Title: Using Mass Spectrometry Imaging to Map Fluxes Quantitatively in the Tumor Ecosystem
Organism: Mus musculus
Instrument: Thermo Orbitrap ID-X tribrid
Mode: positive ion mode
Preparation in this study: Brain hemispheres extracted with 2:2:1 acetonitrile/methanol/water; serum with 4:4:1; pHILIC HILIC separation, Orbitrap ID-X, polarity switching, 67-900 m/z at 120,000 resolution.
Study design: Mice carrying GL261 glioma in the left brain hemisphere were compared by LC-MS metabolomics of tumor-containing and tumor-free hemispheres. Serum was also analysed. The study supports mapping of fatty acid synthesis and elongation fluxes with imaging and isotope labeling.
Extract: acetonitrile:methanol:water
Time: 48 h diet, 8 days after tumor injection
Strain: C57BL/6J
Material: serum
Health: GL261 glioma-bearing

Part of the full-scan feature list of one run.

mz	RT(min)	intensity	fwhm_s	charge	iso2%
296.258	3.60	9.9e3	30	-	-
274.165	3.60	9.9e3	13	-	-
92.033	3.60	8.8e3	49	-	-
331.165	3.64	1.4e5	15	1	-
93.070	3.64	1.3e5	17	-	-
144.081	3.64	1.0e5	19	-	-
119.073	3.64	9.5e4	17	-	-
244.063	3.64	8.4e4	21	-	-
105.070	3.64	5.6e4	28	-	-
167.083	3.64	5.2e4	17	-	-
115.087	3.64	3.8e4	13	-	-
77.039	3.64	3.6e4	19	-	-
109.065	3.64	3.5e4	36	-	-
121.065	3.64	3.4e4	21	-	-
142.065	3.64	2.6e4	15	-	-
500.249	3.64	2.5e4	21	-	-
167.107	3.64	2.3e4	34	-	-
107.086	3.64	1.9e4	34	-	-
426.212	3.64	1.7e4	19	-	-
484.254	3.64	1.7e4	21	-	-
495.343	3.64	1.5e4	21	-	-
182.118	3.64	1.5e4	28	-	-
562.285	3.64	1.5e4	15	-	-
193.122	3.64	1.5e4	40	-	-
156.077	3.64	1.2e4	23	-	-
242.139	3.64	1.0e4	21	-	-
128.107	3.64	9.5e3	38	-	-
107.049	3.67	1.4e5	17	1	-
95.049	3.67	8.3e4	19	-	-
121.078	3.67	8.1e4	17	1	-
276.180	3.67	5.9e4	21	1	-
166.092	3.67	5.5e4	17	-	-
166.093	3.67	4.1e4	11	-	-
103.056	3.67	4.0e4	17	-	-
99.044	3.67	3.5e4	34	-	-
118.068	3.67	3.3e4	17	-	-
112.076	3.67	3.1e4	34	-	-
828.532	3.67	2.8e4	25	1	-
188.068	3.67	2.5e4	15	-	-
599.980	3.67	2.4e4	21	-	-
